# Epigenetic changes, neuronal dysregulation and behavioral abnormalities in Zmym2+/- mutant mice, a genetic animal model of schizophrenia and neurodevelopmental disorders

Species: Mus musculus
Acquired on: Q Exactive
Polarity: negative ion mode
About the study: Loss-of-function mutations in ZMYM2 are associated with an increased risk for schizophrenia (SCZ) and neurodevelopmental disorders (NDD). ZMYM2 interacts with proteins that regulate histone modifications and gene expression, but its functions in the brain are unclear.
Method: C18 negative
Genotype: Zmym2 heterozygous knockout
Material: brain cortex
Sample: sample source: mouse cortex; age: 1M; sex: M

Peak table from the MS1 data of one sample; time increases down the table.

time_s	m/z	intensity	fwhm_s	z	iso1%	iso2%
183	112.986	9.9e5	2	-	-	-
183	98.956	9.0e5	2	-	-	-
183	122.976	6.7e5	2	-	-	-
183	138.970	3.5e5	8	-	-	-
185	78.959	3.7e5	2	-	-	-
185	98.956	8.5e5	4	-	-	-
186	146.962	3.7e5	6	-	-	-
188	103.920	5.4e5	7	-	-	-
188	146.962	3.6e5	3	-	-	-
188	122.976	6.5e5	3	-	-	-
188	87.925	5.3e5	7	-	-	-
190	112.986	9.8e5	3	-	-	-
190	103.920	5.1e5	1	-	-	-
191	103.920	4.9e5	2	-	-	-
192	112.986	1.0e6	5	-	-	-
192	122.976	6.7e5	3	-	-	-
192	103.920	5.3e5	6	-	-	-
192	87.925	5.3e5	6	-	-	-
192	146.962	3.6e5	1	-	-	-
193	98.956	9.2e5	7	-	-	-
194	122.976	6.1e5	2	-	-	-
195	146.962	3.6e5	3	-	-	-
196	122.976	6.2e5	2	-	-	-
198	98.956	8.8e5	2	-	-	-
198	112.986	1.0e6	6	-	-	-
198	122.976	6.7e5	3	-	-	-
198	146.962	4.0e5	3	-	-	-
198	138.970	3.6e5	38	-	-	-
199	98.956	9.7e5	4	-	-	-
199	103.920	5.6e5	3	-	-	-
199	118.942	3.5e5	33	-	-	-
201	103.920	5.6e5	2	-	-	-
202	146.962	3.6e5	2	-	-	-
202	122.976	6.6e5	1	-	-	-
202	87.925	5.7e5	9	-	-	-
203	89.024	2.1e6	3	-	-	-
203	103.920	5.2e5	2	-	-	-
203	146.962	3.7e5	3	-	-	-
205	103.920	5.3e5	5	-	-	-
207	98.956	9.1e5	2	-	-	-
207	146.962	3.5e5	3	-	-	-
207	87.925	5.2e5	4	-	-	-
208	122.976	6.4e5	3	-	-	-
209	103.920	5.2e5	1	-	-	-
209	146.962	3.8e5	5	-	-	-
210	89.024	2.2e6	24	-	-	-
210	112.986	9.8e5	9	1	3	-
210	87.925	5.8e5	3	-	-	-
210	88.988	1.1e6	3	-	-	-
210	98.956	9.4e5	6	-	-	-
210	122.976	6.8e5	3	-	-	-
210	103.920	5.3e5	6	-	-	-
213	122.976	6.5e5	3	-	-	-
213	146.962	3.7e5	5	-	-	-
214	112.986	9.7e5	6	-	-	-
216	122.976	6.0e5	3	-	-	-
216	88.988	1.0e6	2	1	3	-
218	112.986	1.1e6	2	-	-	-
218	88.988	1.0e6	4	-	-	-
218	122.976	6.8e5	3	-	-	-
218	98.956	8.8e5	1	-	-	-
218	146.962	3.9e5	1	-	-	-
220	98.956	9.0e5	5	-	-	-
220	103.920	5.4e5	7	-	-	-
220	146.962	3.4e5	3	-	-	-
222	146.962	3.6e5	1	-	-	-
223	98.956	9.2e5	2	-	-	-
223	146.962	3.8e5	4	-	-	-
224	122.976	6.5e5	2	-	-	-
225	103.920	5.3e5	4	-	-	-
226	88.988	1.1e6	3	-	-	-
227	103.920	5.0e5	1	-	-	-
228	88.988	1.1e6	2	-	-	-
228	112.986	1.0e6	3	-	-	-
228	103.920	5.5e5	2	-	-	-
228	146.962	3.8e5	2	-	-	-
229	98.956	9.4e5	6	-	-	-
229	122.976	6.8e5	1	-	-	-
229	138.970	3.8e5	7	-	-	-
230	118.942	3.7e5	20	-	-	-
231	112.986	1.0e6	2	-	-	-
231	98.956	9.4e5	5	-	-	-
231	88.988	1.1e6	7	-	-	-
232	103.920	5.6e5	8	-	-	-
235	122.976	6.8e5	1	-	-	-
237	88.988	1.1e6	3	-	-	-
238	112.986	1.1e6	6	-	-	-
239	138.970	3.5e5	5	-	-	-
240	98.956	9.1e5	6	-	-	-
240	122.976	6.6e5	5	-	-	-
240	164.947	3.9e5	470	-	-	-
240	146.962	3.6e5	5	-	-	-
242	112.985	1.1e6	4	-	-	-
242	87.925	5.8e5	55	-	-	-
242	89.024	2.1e6	9	-	-	-
242	103.920	5.7e5	7	-	-	-
242	138.970	3.5e5	4	-	-	-
243	112.986	1.0e6	3	-	-	-
243	122.976	6.7e5	2	-	-	-
245	89.024	2.2e6	4	-	-	-
245	88.988	1.1e6	5	-	-	-
245	103.920	5.0e5	1	-	-	-
245	146.962	3.4e5	5	-	-	-
245	138.970	3.6e5	4	-	-	-
247	122.976	6.1e5	4	-	-	-
250	146.962	3.5e5	3	-	-	-
251	122.976	6.3e5	1	-	-	-
252	88.988	1.3e6	3	-	-	-
252	112.985	1.2e6	1	-	-	-
252	98.956	1.1e6	11	-	-	-
252	140.986	8.3e5	87	-	-	-
252	122.976	7.3e5	5	-	-	-
252	181.937	4.1e5	200	-	-	-
252	138.970	4.1e5	8	-	-	-
252	118.942	3.8e5	111	-	-	-
254	88.988	1.1e6	4	-	-	-
255	112.986	1.1e6	3	-	-	-
255	103.920	5.8e5	13	-	-	-
256	112.985	1.1e6	2	-	-	-
256	98.956	9.0e5	2	-	-	-
257	146.962	4.2e5	3	-	-	-
257	138.970	3.5e5	2	-	-	-
258	122.976	6.8e5	4	-	-	-
258	98.956	8.6e5	4	-	-	-
260	112.986	9.9e5	5	-	-	-
261	146.962	3.8e5	2	-	-	-
262	98.956	8.8e5	1	-	-	-
262	103.920	5.5e5	8	-	-	-
262	112.986	9.7e5	2	-	-	-
263	146.962	3.6e5	5	-	-	-
264	98.956	8.1e5	6	-	-	-
264	122.976	6.2e5	3	-	-	-
266	112.986	1.0e6	2	-	-	-
266	103.920	4.9e5	2	-	-	-
267	122.976	6.4e5	4	-	-	-
269	103.920	4.7e5	4	-	-	-
269	146.962	3.7e5	7	-	-	-
270	122.976	6.3e5	3	-	-	-
270	112.986	1.0e6	4	-	-	-
270	87.925	5.3e5	9	-	-	-
270	121.029	4.3e5	7	1	8	-
271	98.956	8.5e5	5	-	-	-
272	112.986	9.8e5	4	-	-	-
273	122.976	6.8e5	4	-	-	-
274	98.956	8.4e5	4	-	-	-
275	146.962	4.0e5	4	-	-	-
277	103.920	5.1e5	9	-	-	-
277	98.956	7.9e5	1	-	-	-
277	122.976	6.5e5	2	-	-	-
278	88.988	1.0e6	4	-	-	-
278	138.970	3.6e5	22	-	-	-
279	98.956	8.2e5	2	-	-	-
279	146.962	3.6e5	9	-	-	-
280	122.976	6.4e5	3	-	-	-
281	112.986	9.5e5	2	-	-	-
284	98.956	7.3e5	1	-	-	-
285	103.920	4.9e5	7	-	-	-
285	187.097	5.3e5	4	1	9	-
287	112.986	1.0e6	2	-	-	-
287	138.970	3.4e5	4	-	-	-
288	87.925	5.5e5	20	-	-	-
289	112.986	1.1e6	2	1	3	-
289	122.976	7.2e5	6	-	-	-
289	146.962	4.1e5	3	-	-	-
289	103.920	5.0e5	3	-	-	-
290	122.976	7.3e5	3	-	-	-
290	138.970	3.9e5	11	-	-	-
290	89.024	2.1e6	11	-	-	-
290	88.988	1.1e6	12	1	2	-
290	98.956	8.5e5	4	-	-	-
293	112.986	1.1e6	3	-	-	-
293	103.920	5.4e5	2	-	-	-
293	122.976	7.7e5	2	-	-	-
293	146.962	3.9e5	3	-	-	-
294	98.956	7.9e5	2	-	-	-
294	103.920	4.7e5	2	-	-	-
294	112.986	1.0e6	4	-	-	-
294	88.988	1.0e6	4	-	-	-
294	122.976	7.5e5	1	-	-	-
294	117.929	4.8e5	51	-	-	-
294	146.962	3.8e5	2	-	-	-
297	146.962	3.5e5	2	-	-	-
297	98.956	7.9e5	2	-	-	-
298	112.986	1.1e6	2	-	-	-
298	122.976	7.2e5	7	-	-	-
299	88.988	1.0e6	2	-	-	-
299	87.008	3.6e5	91	-	-	-
299	138.970	3.5e5	1	-	-	-
300	98.956	8.2e5	5	-	-	-
300	89.024	2.0e6	7	-	-	-
302	103.920	4.5e5	2	-	-	-
302	146.962	3.8e5	5	-	-	-
303	87.925	5.4e5	8	-	-	-
303	122.976	7.4e5	5	-	-	-
303	146.962	4.0e5	3	-	-	-
303	138.970	3.6e5	4	-	-	-
303	98.956	8.4e5	2	-	-	-
305	98.956	8.0e5	1	-	-	-
305	103.920	5.4e5	4	-	-	-
306	98.956	7.5e5	2	-	-	-
